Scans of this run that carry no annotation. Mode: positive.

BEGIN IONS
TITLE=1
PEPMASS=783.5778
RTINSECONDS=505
217.1403 5
221.1232 5
241.1335 5
337.0174 5
337.1143 7
393.2115 6
393.2639 35
393.3015 100
394.2934 26
413.2719 38
414.1719 5
414.2646 16
418.2030 5
459.3240 5
END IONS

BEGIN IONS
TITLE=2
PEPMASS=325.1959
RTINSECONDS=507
83.0813 13
119.0829 15
153.1328 11
161.1307 10
227.2447 13
323.3234 7
325.2000 100
END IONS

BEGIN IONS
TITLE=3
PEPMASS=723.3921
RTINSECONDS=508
337.1003 8
413.2735 3
437.2118 5
465.1960 7
499.1480 3
521.2713 4
555.1664 6
555.2073 5
611.2692 6
667.3311 8
721.3257 4
721.4113 11
721.4810 4
723.3909 100
END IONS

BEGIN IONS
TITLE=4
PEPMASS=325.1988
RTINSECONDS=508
171.1330 10
197.0808 7
229.1641 9
309.1914 7
321.9744 3
325.1948 100
END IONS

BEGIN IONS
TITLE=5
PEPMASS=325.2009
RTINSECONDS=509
98.9710 8
139.1092 9
152.0926 8
163.1197 12
167.0906 9
187.1123 8
193.1167 7
267.1371 8
270.2879 3
308.1625 11
323.2025 4
323.2631 10
323.3198 3
325.1993 100
END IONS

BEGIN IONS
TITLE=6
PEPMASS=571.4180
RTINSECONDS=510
98.1099 39
123.0804 36
123.1182 32
189.1072 56
228.1243 34
273.1790 33
372.0473 40
383.3237 74
425.3010 38
427.2805 75
427.3090 100
428.3127 50
553.3992 61
569.4141 48
END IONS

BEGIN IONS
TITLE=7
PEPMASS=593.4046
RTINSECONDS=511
99.0461 31
147.0427 22
153.0989 26
185.0090 22
197.1142 25
221.1325 26
277.1657 28
297.2417 22
310.3285 23
337.1042 22
337.2214 30
405.3540 24
590.3960 28
591.4005 100
END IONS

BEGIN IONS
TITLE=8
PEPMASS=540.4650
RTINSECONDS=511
129.0906 15
138.0781 15
174.0836 23
185.1240 14
189.1660 14
206.1375 14
241.1478 14
256.2136 15
265.2436 14
522.4444 14
523.4548 17
537.5229 15
538.4050 19
540.4645 100
END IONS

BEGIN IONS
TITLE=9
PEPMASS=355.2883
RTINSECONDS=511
85.9230 18
139.1474 47
153.1602 45
222.0018 55
247.2243 56
275.2703 30
283.2749 32
311.1768 36
331.3134 34
336.3454 57
338.3310 26
353.2124 43
353.3128 100
353.3459 37
END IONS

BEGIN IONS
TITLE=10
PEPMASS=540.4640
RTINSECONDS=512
97.0613 44
121.1017 47
144.1004 47
156.0434 43
174.1049 100
189.0996 74
265.1887 43
283.2805 68
285.1988 44
355.2845 53
367.2990 43
522.4319 50
522.4479 60
522.4786 58
END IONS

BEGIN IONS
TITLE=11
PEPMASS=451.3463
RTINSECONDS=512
85.0433 62
105.0573 30
109.0638 50
151.1115 38
167.1457 43
177.1266 36
185.1304 30
232.1482 41
316.1175 56
431.3202 38
431.3420 35
435.3846 39
449.2790 46
449.3495 100
END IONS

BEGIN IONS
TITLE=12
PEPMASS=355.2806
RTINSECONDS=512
95.0850 20
152.0777 22
178.1616 24
213.1115 23
334.0451 8
335.2571 13
340.0663 8
353.2387 7
353.2728 10
355.2760 100
END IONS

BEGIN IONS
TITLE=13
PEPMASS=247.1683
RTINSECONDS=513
124.0659 37
124.0863 100
125.0947 55
126.8375 11
206.1460 45
END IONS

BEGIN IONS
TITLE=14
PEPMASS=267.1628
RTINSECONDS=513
167.1067 100
END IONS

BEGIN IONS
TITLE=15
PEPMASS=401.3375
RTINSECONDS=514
105.0771 10
136.1206 15
177.1442 26
208.2190 11
219.2071 11
233.2142 11
245.2032 11
275.2791 52
299.1223 10
327.1585 15
383.3178 9
385.2808 12
399.2999 16
401.3365 100
END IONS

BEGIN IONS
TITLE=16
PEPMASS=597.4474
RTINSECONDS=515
113.0679 15
123.1225 17
124.0985 14
195.1028 16
217.0878 19
274.1354 17
279.1652 14
293.1809 15
359.0789 15
391.3345 14
423.3606 100
424.3672 55
595.3951 14
595.4608 24
END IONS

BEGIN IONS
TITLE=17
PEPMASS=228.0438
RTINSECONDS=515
155.1125 23
165.0848 5
167.1463 37
190.1068 18
228.0443 100
END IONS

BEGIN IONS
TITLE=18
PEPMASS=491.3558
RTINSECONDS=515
159.1057 19
163.1143 19
173.0588 20
177.1330 23
209.1181 44
234.1261 20
237.1165 26
263.2188 20
267.2697 31
449.3318 27
451.3541 100
452.3662 39
469.3648 32
473.4146 22
END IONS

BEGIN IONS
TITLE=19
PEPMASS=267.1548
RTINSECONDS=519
209.1213 9
249.1500 13
251.1323 19
261.1008 18
267.1530 100
END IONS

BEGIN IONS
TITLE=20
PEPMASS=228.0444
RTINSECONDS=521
135.1132 14
151.0975 12
155.1019 20
209.1571 13
228.0480 100
END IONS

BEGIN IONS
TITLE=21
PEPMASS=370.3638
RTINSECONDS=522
128.1127 10
175.1501 10
180.1850 7
216.1881 15
221.1350 13
233.0473 8
310.3060 11
310.3397 9
310.3734 19
314.2807 9
317.3247 16
353.3664 10
370.3602 100
END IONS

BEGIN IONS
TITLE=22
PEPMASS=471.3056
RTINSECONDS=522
97.0541 41
97.0841 48
124.0839 34
147.0811 44
147.1171 43
151.1493 34
179.0952 41
191.1790 31
225.2102 31
303.2296 31
313.1728 29
454.4306 30
469.3307 29
469.3611 100
END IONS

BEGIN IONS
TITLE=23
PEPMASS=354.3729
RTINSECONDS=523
109.1022 14
213.1119 11
222.0400 11
227.1777 8
229.2005 8
243.1519 8
269.2567 11
284.2517 8
284.2953 15
303.2942 6
316.3103 11
331.1138 9
335.2572 7
354.3677 100
END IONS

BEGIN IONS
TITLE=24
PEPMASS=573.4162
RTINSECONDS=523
115.0782 21
121.0856 20
149.0985 17
244.7524 15
276.1913 16
315.1531 15
317.0602 15
317.1753 99
318.1785 54
319.1359 19
319.1884 15
570.4661 18
571.4485 24
573.4210 100
END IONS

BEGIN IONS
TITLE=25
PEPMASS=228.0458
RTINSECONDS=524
127.1164 9
228.0471 100
END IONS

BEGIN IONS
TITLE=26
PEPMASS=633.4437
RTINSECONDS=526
142.1714 11
167.1355 14
175.0995 14
211.0920 13
214.1385 13
255.2058 12
261.1059 11
267.1630 11
295.1842 16
396.3728 12
617.5159 12
631.3867 22
631.4588 38
633.4366 100
END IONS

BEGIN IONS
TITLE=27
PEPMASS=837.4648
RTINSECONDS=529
251.0974 6
351.2163 6
365.1364 4
505.2067 7
635.3367 5
651.2462 5
670.2737 5
725.3152 7
726.3443 6
781.3855 10
808.0088 8
834.5272 5
835.4844 14
837.4532 100
END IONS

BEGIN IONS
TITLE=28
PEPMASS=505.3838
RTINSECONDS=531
133.0892 53
145.1570 67
149.0588 32
151.1111 92
188.0280 80
267.1547 100
311.2856 84
463.3241 33
465.3338 58
467.4155 76
471.3478 55
489.4427 49
503.3754 46
503.4105 45
END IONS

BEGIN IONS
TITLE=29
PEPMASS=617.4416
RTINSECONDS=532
163.0798 5
227.1267 10
305.1314 5
331.1583 6
333.1291 7
333.1766 10
411.3562 13
427.3067 6
439.3639 8
455.3370 6
581.4370 6
615.4151 15
615.4559 7
617.4386 100
END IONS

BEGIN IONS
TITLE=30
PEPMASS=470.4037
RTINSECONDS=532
143.0688 12
163.1486 9
175.1204 10
178.1254 9
195.1329 15
211.1519 9
251.1841 9
411.3245 15
411.3676 10
412.3617 14
427.3759 10
429.3735 100
430.3778 17
447.3790 10
END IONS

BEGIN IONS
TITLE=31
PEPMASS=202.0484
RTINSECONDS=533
87.0259 31
177.9484 100
END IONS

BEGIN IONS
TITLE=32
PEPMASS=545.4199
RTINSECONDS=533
161.0758 11
183.0966 10
201.1679 9
243.1633 6
261.1028 18
261.1454 82
290.1650 7
319.2288 7
337.1194 8
355.2513 7
361.2210 8
530.3799 6
543.3869 7
545.4203 100
END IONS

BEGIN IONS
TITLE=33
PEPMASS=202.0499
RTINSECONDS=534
87.0271 16
107.8615 3
156.9915 12
202.0500 100
END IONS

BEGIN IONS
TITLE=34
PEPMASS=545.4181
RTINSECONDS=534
151.0732 7
175.1323 10
177.1298 6
181.1411 8
217.1164 7
223.1365 6
233.1188 8
261.1454 55
263.1158 7
369.2319 9
479.3356 7
479.3839 6
543.3990 16
545.4219 100
END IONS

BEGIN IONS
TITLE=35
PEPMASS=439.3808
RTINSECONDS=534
95.0867 15
113.0822 14
124.1272 14
135.0842 16
156.1252 15
161.0951 15
183.1593 13
185.1405 12
239.1339 12
261.1921 12
269.2204 12
422.3907 11
423.3644 13
439.3795 100
END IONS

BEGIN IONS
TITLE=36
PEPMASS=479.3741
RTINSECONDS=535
151.0705 24
159.1251 23
165.0934 30
181.1013 17
191.0914 20
253.1866 19
305.1604 17
337.1217 16
339.2200 23
364.1853 17
424.3257 18
463.3795 24
477.3687 16
479.3699 100
END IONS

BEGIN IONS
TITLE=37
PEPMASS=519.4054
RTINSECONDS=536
185.1452 17
225.0941 22
227.1988 17
233.0172 17
233.0889 16
233.1200 38
234.1185 23
235.1321 44
236.1355 21
261.1494 17
270.2345 21
378.2419 16
517.3573 25
519.4061 100
END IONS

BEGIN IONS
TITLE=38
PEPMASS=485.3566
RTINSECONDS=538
111.0436 29
153.0993 21
157.1310 28
165.1378 23
189.0939 20
191.1720 21
196.1312 18
201.0895 100
220.0518 19
273.1060 21
301.2284 17
302.2859 20
467.3985 35
483.4154 35
END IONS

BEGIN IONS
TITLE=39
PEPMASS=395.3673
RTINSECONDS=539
81.0685 26
105.0524 17
145.0996 29
163.1159 16
173.1291 17
189.1661 26
213.1661 18
243.2094 16
247.2578 22
347.8677 16
359.3438 18
377.3189 27
380.3624 16
395.3700 100
END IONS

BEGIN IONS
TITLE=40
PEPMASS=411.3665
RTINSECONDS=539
81.0723 23
121.0891 13
131.0853 31
157.1036 18
161.1339 21
171.1048 12
178.1720 12
289.2751 14
331.2308 13
393.3645 20
409.2781 14
409.3614 19
409.4067 12
411.3605 100
END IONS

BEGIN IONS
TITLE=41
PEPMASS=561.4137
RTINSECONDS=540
117.0929 4
127.0722 3
143.1090 3
185.1539 3
187.1103 3
208.0927 3
258.2152 3
262.2520 3
273.0847 3
281.1460 3
309.3075 3
385.3018 4
559.3832 9
561.4163 100
END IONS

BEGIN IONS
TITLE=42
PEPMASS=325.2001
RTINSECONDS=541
125.0943 11
209.1309 12
266.1518 3
269.1034 5
285.2464 8
291.1793 9
306.2106 8
309.2065 5
309.2878 8
321.7841 4
323.1603 7
325.1954 100
END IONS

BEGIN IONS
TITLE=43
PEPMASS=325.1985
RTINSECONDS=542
127.1052 6
173.1273 4
243.8859 6
261.1466 6
284.2962 5
307.1937 6
323.2024 5
325.2007 100
END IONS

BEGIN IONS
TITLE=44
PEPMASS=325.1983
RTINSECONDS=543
192.9033 4
200.1787 10
263.1638 8
273.1907 10
277.1829 7
309.1670 4
323.1892 10
323.2586 8
325.2018 100
END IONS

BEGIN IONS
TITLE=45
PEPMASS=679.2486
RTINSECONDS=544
227.1991 13
267.1022 25
297.1696 16
327.1862 13
337.1071 83
338.1082 15
365.1373 100
366.1432 36
381.2594 13
393.1794 13
437.2016 13
619.5037 14
676.5070 25
677.4805 31
END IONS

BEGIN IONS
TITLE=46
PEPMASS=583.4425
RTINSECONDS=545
119.0900 44
123.1196 39
125.0842 50
128.0813 54
154.0834 41
211.0930 43
235.1312 47
279.1635 41
293.1309 47
355.2822 40
411.3480 56
413.3760 100
439.3499 47
567.4475 44
END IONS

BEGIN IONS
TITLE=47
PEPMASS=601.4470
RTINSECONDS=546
151.1502 7
191.0730 5
196.0689 7
215.1277 6
315.1488 9
317.1075 10
317.1728 100
318.1752 26
319.1871 8
319.2362 8
395.3846 6
599.3993 8
599.4927 7
601.4439 92
END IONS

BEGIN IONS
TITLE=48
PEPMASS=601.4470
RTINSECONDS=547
114.0540 6
298.2630 6
317.1714 80
318.1630 10
319.1869 7
393.3438 9
411.2776 7
411.3657 57
412.3669 28
413.3599 6
413.3881 6
599.3043 6
599.4263 9
601.4438 100
END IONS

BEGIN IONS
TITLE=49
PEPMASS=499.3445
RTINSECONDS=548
95.0501 9
105.0284 10
121.0611 13
125.1009 11
197.1216 9
216.1074 13
261.2134 13
270.2472 9
333.1404 9
342.3667 13
429.3706 12
496.4182 9
497.3995 12
499.3510 100
END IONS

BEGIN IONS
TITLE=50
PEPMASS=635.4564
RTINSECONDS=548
132.1101 67
151.1087 69
166.0954 59
183.0998 52
241.2149 53
251.1217 70
378.2360 61
409.3705 69
415.2596 57
435.2564 94
469.3690 60
606.4095 60
632.4602 62
633.4522 100
END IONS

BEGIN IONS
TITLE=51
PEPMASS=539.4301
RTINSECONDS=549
119.0811 58
147.1247 56
193.1185 68
209.1261 58
211.1348 58
225.1196 58
236.2110 64
259.1285 86
261.2272 56
282.2834 78
293.2515 57
299.2524 100
474.9324 78
537.5453 56
END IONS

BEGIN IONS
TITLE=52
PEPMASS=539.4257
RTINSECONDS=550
133.1138 18
149.1385 20
167.1088 21
177.1366 18
181.1289 16
191.1019 19
209.1216 13
239.1411 14
255.2366 15
263.2345 15
277.1907 15
295.1964 16
537.5507 14
539.4282 100
END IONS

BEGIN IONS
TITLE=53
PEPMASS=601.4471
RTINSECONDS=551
315.1623 6
317.1736 100
318.1814 12
319.1977 9
381.2924 5
411.3633 47
412.3145 7
412.3692 22
413.3542 7
414.3714 5
437.3529 6
599.3901 4
599.4343 10
601.4431 66
END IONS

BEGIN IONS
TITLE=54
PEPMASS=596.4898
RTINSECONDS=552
183.0898 19
195.1049 7
213.1160 8
277.1841 16
293.1799 8
294.1811 8
295.1912 100
296.1956 13
315.1531 8
381.2986 9
383.3166 14
397.2856 7
411.3557 50
412.3549 10
END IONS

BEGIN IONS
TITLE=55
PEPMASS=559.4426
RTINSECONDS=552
107.0500 17
109.1046 15
161.1148 17
175.1114 15
177.0743 18
227.2099 17
255.2269 15
275.1626 100
279.2420 22
303.2447 18
368.3404 19
557.3651 17
557.3992 27
557.4413 17
END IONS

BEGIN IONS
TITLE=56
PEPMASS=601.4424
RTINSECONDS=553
317.1756 93
318.1721 44
319.1895 33
320.1932 12
381.2996 37
382.2880 13
383.3177 52
384.3036 14
411.3623 52
412.3655 39
437.3637 25
581.4784 11
599.4152 19
601.4424 100
END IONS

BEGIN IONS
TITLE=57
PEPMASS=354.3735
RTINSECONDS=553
88.0297 68
88.0778 95
101.0530 78
102.0815 78
103.0974 71
109.1048 55
135.0399 61
203.1089 46
214.2174 60
222.0519 66
230.1451 100
295.1466 39
352.1975 66
352.3643 43
END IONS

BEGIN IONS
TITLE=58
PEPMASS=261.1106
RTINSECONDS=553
183.1277 100
END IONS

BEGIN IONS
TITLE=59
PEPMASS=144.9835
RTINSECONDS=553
121.9629 100
122.9727 10
125.9608 11
144.9810 75
END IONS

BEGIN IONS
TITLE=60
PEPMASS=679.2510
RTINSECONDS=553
117.0954 7
126.0688 9
165.0927 7
193.0970 8
213.1365 7
255.2361 8
337.1115 44
339.1127 7
365.0638 15
365.1371 100
366.1397 26
675.5081 8
676.4925 11
677.5043 8
END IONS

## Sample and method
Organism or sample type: Homo sapiens
MS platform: maXis
This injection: material: skin swab; extract: 80% methanol; method: reverse phase C18, positive ESI, maXis II; clinical group: deceased; treatment: decomposition of donor body outdoors
Title: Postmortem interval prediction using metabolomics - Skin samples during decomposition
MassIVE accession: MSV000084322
